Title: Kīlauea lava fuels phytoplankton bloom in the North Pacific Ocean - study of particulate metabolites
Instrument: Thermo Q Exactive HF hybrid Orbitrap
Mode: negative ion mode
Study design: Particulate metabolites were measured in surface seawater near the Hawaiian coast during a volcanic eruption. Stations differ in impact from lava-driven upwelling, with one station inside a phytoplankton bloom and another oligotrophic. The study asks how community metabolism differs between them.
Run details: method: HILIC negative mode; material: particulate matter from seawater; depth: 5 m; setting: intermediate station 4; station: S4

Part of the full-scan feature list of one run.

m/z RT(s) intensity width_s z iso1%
84.0078 736 8.2e4 21 - -
117.0397 737 1.8e5 134 - -
188.0559 737 9.8e4 9 - -
205.9886 738 1.2e5 6 - -
60.9736 738 8.7e4 11 - -
63.9995 738 8.5e4 6 - -
244.0163 739 2.1e5 8 - -
202.0029 739 1.9e5 7 - -
170.9961 739 1.8e5 8 - -
214.0206 739 1.4e5 7 - -
302.0072 739 1.1e5 7 - -
259.9940 739 1.0e5 6 - -
115.0753 740 2.2e5 79 - -
203.9915 740 1.9e5 7 - -
315.0688 740 1.0e5 5 - -
283.6295 740 8.3e4 45 - -
259.0134 740 7.7e4 15 - -
232.9246 740 7.2e4 19 - -
176.9560 740 6.5e4 7 - -
270.0660 740 6.4e4 36 - -
168.0146 740 6.2e4 6 - -
335.0988 741 2.7e5 8 - -
61.0045 741 9.3e4 27 - -
210.9315 741 6.9e4 13 - -
82.9529 742 7.3e4 8 - -
60.8693 742 3.6e5 5 - -
91.0289 742 1.0e5 9 - -
98.0236 743 7.7e4 53 - -
148.1123 743 5.7e4 16 - -
151.9504 744 7.2e4 41 - -
174.9403 744 6.8e4 7 - -
377.0859 747 6.4e4 9 - -
391.1230 748 3.3e5 8 - -
375.1189 748 3.0e5 10 - -
435.0734 748 2.4e5 9 - -
341.1092 748 1.9e5 9 - -
433.0757 748 1.7e5 9 - -
61.0269 748 1.4e5 19 - -
78.9578 748 1.1e5 20 - -
388.1230 748 1.1e5 12 - -
399.1551 749 2.0e5 9 - -
110.9842 749 1.2e5 22 - -
355.1539 749 1.1e5 7 - -
169.8333 749 8.9e4 9 - -
103.0389 749 7.6e4 6 - -
228.0698 749 7.6e4 6 - -
199.1697 750 7.2e4 7 - -
167.8358 750 5.6e4 12 - -
172.8295 750 4.1e4 7 - -
136.8907 751 7.0e4 26 - -
60.9667 752 1.3e5 14 - -
104.9851 752 1.2e5 59 - -
61.0096 752 1.1e5 38 - -
87.0076 752 7.6e4 19 - -
61.0167 754 1.2e5 15 - -
429.1252 754 1.1e5 12 - -
129.0911 754 8.5e4 63 - -
120.0556 754 5.4e4 9 - -
83.0238 755 2.9e5 9 - -
107.0351 755 2.7e5 5 - -
109.0396 755 2.1e5 8 - -
61.0269 755 1.6e5 22 - -
132.0557 755 1.6e5 12 - -
88.0392 755 1.5e5 7 - -
60.8694 756 3.3e5 9 - -
116.9275 756 2.9e5 125 - -
172.0095 756 1.6e5 8 - -
237.0615 757 1.1e5 7 - -
118.0401 757 7.7e4 14 - -
87.0439 758 1.8e5 56 - -
130.9826 758 7.1e4 22 - -
223.7978 758 6.1e4 8 - -
84.0079 758 5.6e4 4 - -
131.0339 759 2.7e5 9 - -
60.9566 760 1.8e5 83 - -
140.9645 761 9.4e4 9 - -
135.9816 761 6.1e4 9 - -
155.9995 762 1.8e5 154 - -
110.9334 762 9.0e4 34 - -
103.0389 762 8.4e4 9 - -
61.0367 762 5.7e4 6 - -
170.8326 762 5.5e4 7 - -
115.0389 763 1.2e5 25 - -
161.0447 763 1.2e5 8 - -
207.9530 763 8.6e4 15 - -
145.0510 763 8.3e4 7 - -
172.9761 763 6.4e4 8 - -
110.9841 766 6.7e4 12 - -
60.8694 767 3.3e5 8 - -
103.9978 769 7.3e4 35 - -
208.9405 770 6.0e4 7 - -
348.8811 770 8.0e4 9 - -
228.0699 770 7.8e4 14 - -
133.9841 771 3.5e5 143 - -
264.9430 771 7.9e4 13 - -
310.8979 771 6.7e4 10 - -
122.9509 771 5.3e4 9 - -
311.8977 773 9.7e4 10 - -
89.0232 773 6.7e4 8 - -
312.8966 773 6.0e4 14 - -
214.0804 774 2.1e5 27 - -
112.9981 774 7.5e4 8 - -
227.7200 777 1.2e5 51 - -
129.0183 777 8.2e4 18 - -
61.0169 778 8.1e4 6 - -
85.0283 778 7.0e4 14 - -
60.9740 779 1.2e5 31 - -
256.2363 780 8.9e4 31 - -
89.0232 781 5.5e4 5 - -
60.8694 782 3.4e5 7 - -
102.0265 782 1.7e5 7 - -
132.0557 782 1.2e5 7 - -
73.0282 782 3.0e5 10 - -
191.9752 782 1.9e5 91 - -
118.9652 782 1.2e5 36 - -
176.9561 782 8.5e4 27 - -
222.9296 782 7.8e4 14 - -
161.0236 782 7.4e4 6 - -
61.0270 783 1.8e5 31 - -
120.0371 783 1.3e5 6 - -
60.9666 783 1.2e5 10 - -
94.9631 783 9.2e4 100 - -
84.0079 783 9.1e4 45 - -
270.0660 783 7.4e4 22 - -
134.8641 784 3.4e5 31 - -
110.9334 784 8.3e4 7 - -
223.7979 784 7.7e4 18 - -
199.1698 784 6.4e4 15 - -
147.0290 785 2.1e5 7 - -
421.0758 785 1.3e5 7 - -
311.8977 785 1.1e5 7 - -
103.9884 785 9.6e4 54 - -
61.0106 785 8.7e4 8 - -
162.9760 785 6.5e4 5 - -
107.0351 786 2.5e5 10 - -
61.0029 786 1.6e5 4 - -
120.0557 786 1.1e5 10 - -
208.9340 786 5.1e4 9 - -
606.0748 787 9.4e4 8 - -
60.9667 788 1.6e5 7 - -
61.9980 789 1.1e5 8 - -
152.0344 789 1.0e5 88 - -
129.0910 790 8.4e4 40 - -
228.0700 790 8.0e4 24 - -
116.9274 791 2.2e5 6 - -
93.0334 791 2.1e5 163 - -
323.0291 791 2.1e5 10 - -
312.8965 792 6.0e4 6 - -
60.9474 793 2.0e5 40 - -
61.0358 793 1.7e5 56 - -
132.0556 793 8.3e4 6 - -
284.2681 793 6.3e4 22 - -
264.9430 794 9.5e4 50 - -
101.0232 794 3.5e5 9 - -
276.9886 794 2.3e5 7 - -
193.9727 794 5.2e4 5 - -
106.0399 795 3.4e5 7 - -
179.0555 796 3.2e5 9 - -
60.9670 796 1.2e5 6 - -
205.0351 796 1.1e5 7 - -
61.0171 796 9.8e4 17 - -
256.2362 796 7.9e4 6 - -
219.0359 796 7.3e4 8 - -
161.0448 797 9.2e4 10 - -
348.8809 797 7.5e4 6 - -
87.0076 798 9.1e4 34 - -
103.0389 799 6.0e4 9 - -
161.9793 800 5.6e4 9 - -
146.0450 803 6.1e4 23 - -
227.7218 804 1.2e5 60 - -
207.9530 804 9.8e4 58 - -
89.0232 804 5.6e4 6 - -
143.1068 805 1.8e5 26 - -
103.9978 805 6.8e4 23 - -
311.8975 806 7.0e4 10 - -
60.8694 807 3.3e5 14 - -
60.9757 807 8.3e4 10 - -
157.0115 807 7.0e4 14 - -
222.9298 807 8.3e4 14 - -
114.9351 808 3.4e5 79 - -
211.2816 809 6.8e4 6 - -
87.0075 809 5.5e4 5 - -
158.0075 810 2.7e5 105 - -
160.9785 810 1.6e5 43 - -
103.9884 810 7.7e4 24 - -
199.1697 810 6.7e4 6 - -
109.0397 811 2.7e5 4 - -
205.1593 811 2.5e5 189 - -
129.0547 811 9.1e4 9 - -
283.6295 812 8.1e4 64 - -
60.9566 813 1.8e5 34 - -
228.0700 813 9.4e4 52 - -
135.9441 814 3.3e5 68 - -
150.9585 814 9.8e4 29 - -
560.8763 814 9.0e4 9 - -
92.0494 815 1.8e5 19 - -
61.0168 816 1.6e5 19 - -
60.9664 816 1.2e5 11 - -
171.1383 816 1.1e5 99 - -
283.6372 816 9.4e4 139 - -
61.0077 816 8.8e4 26 - -
130.9825 816 6.3e4 4 - -
83.0239 817 2.9e5 7 - -
116.9334 817 1.9e5 97 - -
121.0284 818 3.4e5 11 - -
121.0509 818 1.2e5 7 - -
61.0093 818 1.0e5 13 - -
118.0401 818 7.7e4 11 - -
223.7980 818 6.6e4 8 - -
98.9657 819 2.7e5 9 - -
101.0597 819 1.5e5 37 - -
166.9273 819 9.3e4 29 - -
121.0433 819 7.2e4 15 - -
61.0367 819 7.1e4 14 - -
284.2680 819 6.4e4 14 - -
157.0002 819 4.6e4 6 - -
140.9646 819 1.1e5 17 - -
149.9618 819 9.5e4 101 - -
91.0289 820 1.2e5 12 - -
98.0236 820 8.0e4 30 - -
133.0173 821 8.7e4 15 - -
135.9817 821 8.3e4 10 - -
61.0270 823 1.9e5 48 - -
61.0095 823 1.0e5 13 - -
60.9770 823 8.3e4 11 - -
61.0053 823 7.3e4 4 - -
103.9978 824 6.5e4 8 - -
250.9221 824 6.5e4 6 - -
60.9668 826 9.6e4 10 - -
270.0659 826 8.2e4 24 - -
138.0187 827 1.2e5 95 - -
227.7241 827 1.0e5 10 - -
312.8971 827 6.0e4 4 - -
98.9657 828 2.1e5 9 - -
115.0026 828 1.4e5 10 - -
89.0232 828 9.0e4 6 - -
114.9351 829 3.2e5 6 - -
146.0450 829 6.2e4 11 - -
117.0183 829 6.2e4 10 - -
233.1542 829 5.8e4 6 - -
60.9740 830 1.2e5 58 - -
178.8146 830 7.1e4 6 - -
199.1698 830 6.0e4 6 - -
87.0075 831 5.4e4 6 - -
60.9747 831 8.7e4 12 - -
98.9657 832 2.8e5 6 - -
150.9585 832 1.0e5 20 - -
133.0173 832 7.1e4 7 - -
63.9995 832 6.5e4 4 - -
140.9182 833 6.7e4 8 - -
198.9675 834 8.0e4 13 - -
172.9760 834 5.3e4 8 - -
141.0006 836 1.6e5 33 - -
61.1146 838 2.7e5 6 - -
135.9817 838 5.8e4 13 - -
157.0117 838 5.6e4 11 - -
207.9531 840 8.5e4 9 - -
184.9373 840 6.9e4 8 - -
560.8761 841 1.1e5 24 - -
129.0911 842 8.6e4 28 - -
104.9851 842 8.6e4 28 - -
270.0661 842 6.1e4 5 - -
170.9962 842 5.8e4 9 - -
212.8344 843 8.1e4 55 - -
221.8006 844 5.8e4 8 - -
61.0169 845 1.2e5 20 - -
130.9826 845 5.1e4 5 - -
193.9728 845 4.9e4 12 - -
87.0076 846 7.3e4 15 - -
105.9348 846 6.7e4 9 - -
112.9845 846 5.5e4 6 - -
283.2645 847 3.0e5 204 - -
227.7233 847 1.1e5 16 - -
132.0557 848 1.4e5 23 - -
91.0290 848 1.2e5 7 - -
61.0097 850 1.1e5 26 - -
61.0358 850 9.5e4 7 - -
133.0173 850 6.3e4 6 - -
152.0344 850 5.8e4 18 - -
284.2680 850 5.4e4 6 - -
140.9646 851 9.1e4 32 - -
129.0547 851 8.8e4 20 - -
207.9531 851 8.1e4 12 - -
91.0209 852 1.6e5 142 - -
93.9595 852 6.0e4 16 - -
157.0116 852 5.9e4 6 - -
223.7979 852 5.5e4 8 - -
206.9521 853 2.8e5 118 - -
127.8963 854 1.8e5 58 - -
103.9884 854 7.7e4 31 - -
101.0232 854 7.3e4 30 - -
117.0182 854 7.0e4 14 - -
60.9764 855 7.2e4 10 - -
199.1698 855 6.6e4 7 - -
166.9272 855 5.9e4 8 - -
149.9617 856 8.7e4 20 - -
264.9432 856 8.5e4 29 - -
311.8972 856 6.5e4 6 - -
109.0396 857 2.0e5 22 - -
84.0078 857 7.6e4 17 - -
115.0026 857 6.9e4 17 - -
223.0458 858 1.9e5 7 - -
310.8981 858 7.1e4 14 - -
174.9404 859 1.1e5 51 - -
133.9841 860 3.6e5 60 - -
60.8694 860 3.3e5 27 - -
176.9561 860 8.2e4 68 - -
256.2364 860 7.6e4 14 - -
305.8976 860 6.1e4 6 - -
192.9718 861 2.1e5 119 - -
152.0345 862 7.6e4 9 - -
208.9495 863 1.3e5 77 - -
214.8323 863 1.1e5 28 - -
105.9348 863 7.6e4 9 - -
60.9796 864 1.2e5 12 - -
149.0082 866 1.7e5 9 - -
60.9740 867 1.1e5 18 - -
114.9352 867 3.6e5 11 - -
436.7988 871 3.1e5 5 - -
550.7434 872 3.3e5 5 - -
194.2279 876 3.0e5 13 - -
60.9568 876 2.6e5 7 - -
157.0150 878 3.4e5 5 - -
436.7980 884 2.7e5 7 - -
252.8737 885 3.4e5 28 - -
156.9957 889 2.7e5 18 - -
135.9441 890 2.6e5 10 - -
60.8693 892 3.5e5 6 - -
435.8013 892 3.2e5 10 - -
60.9568 892 2.1e5 8 - -
195.6298 892 1.7e5 6 - -
436.7984 893 2.6e5 16 - -
156.9026 897 2.1e5 17 - -
95.9791 897 1.6e5 36 - -
352.8116 898 2.2e5 10 - -
254.8708 898 1.5e5 10 - -
61.0169 899 2.8e5 7 - -
60.9668 899 2.0e5 8 - -
157.1226 901 2.4e5 79 - -
272.8548 901 2.1e5 18 - -
338.8313 901 2.1e5 11 - -
97.0475 901 1.8e5 6 - -
180.9119 902 2.6e5 17 - -
127.8962 902 2.4e5 7 - -
75.0075 902 1.6e5 13 - -
97.9649 902 1.3e5 10 - -
115.0753 903 2.8e5 31 - -
227.7178 905 1.5e5 6 - -
316.8703 905 1.2e5 7 - -
256.8770 906 3.4e5 22 - -
138.0187 906 1.4e5 45 - -
154.9126 906 1.4e5 15 - -
308.0485 906 1.3e5 5 - -
138.9433 907 1.4e5 12 - -
450.7793 908 1.8e5 6 - -
274.8878 908 1.5e5 14 - -
258.8743 908 1.3e5 7 - -
96.9413 908 3.4e5 7 - -
214.0802 908 2.9e5 67 - -
83.0239 908 2.7e5 7 - -
96.7136 909 2.9e5 9 - -
210.9079 909 2.2e5 37 - -
325.8493 910 2.5e5 14 - -
495.7697 910 1.6e5 9 - -
60.9567 911 2.0e5 56 - -
436.7984 911 1.5e5 12 - -
554.7384 911 1.0e5 8 - -
503.7577 911 9.9e4 8 - -
228.0699 911 9.5e4 35 - -
333.8381 912 1.7e5 18 - -
166.9648 912 1.6e5 8 - -
563.7269 912 1.4e5 12 - -
171.1383 912 1.0e5 50 - -
533.7693 912 7.7e4 5 - -
60.9475 913 2.3e5 17 - -
61.0359 913 2.2e5 12 - -
61.0169 913 1.8e5 14 - -
393.8065 913 1.7e5 7 - -
191.0192 914 1.5e5 13 - -
446.7865 914 1.4e5 13 - -
442.7902 914 1.3e5 12 - -
454.7742 914 8.0e4 5 - -
386.8169 915 1.7e5 19 - -
196.8848 916 2.2e5 14 - -
326.8478 916 1.5e5 13 - -
237.1246 916 1.3e5 104 - -
435.3021 916 9.5e4 9 - -
453.7762 917 1.2e5 11 - -
288.8488 917 1.0e5 16 - -
149.0082 917 7.8e4 9 - -
277.3663 917 6.5e4 8 - -
156.9261 918 1.3e5 12 - -
61.0040 919 1.6e5 22 - -
218.9441 919 1.2e5 22 - -
214.8325 919 9.7e4 43 - -
176.9326 920 1.9e5 8 - -
326.3497 920 1.1e5 12 - -
276.8658 921 1.0e5 22 - -
334.8373 922 7.7e4 13 - -
337.8341 923 1.2e5 30 - -
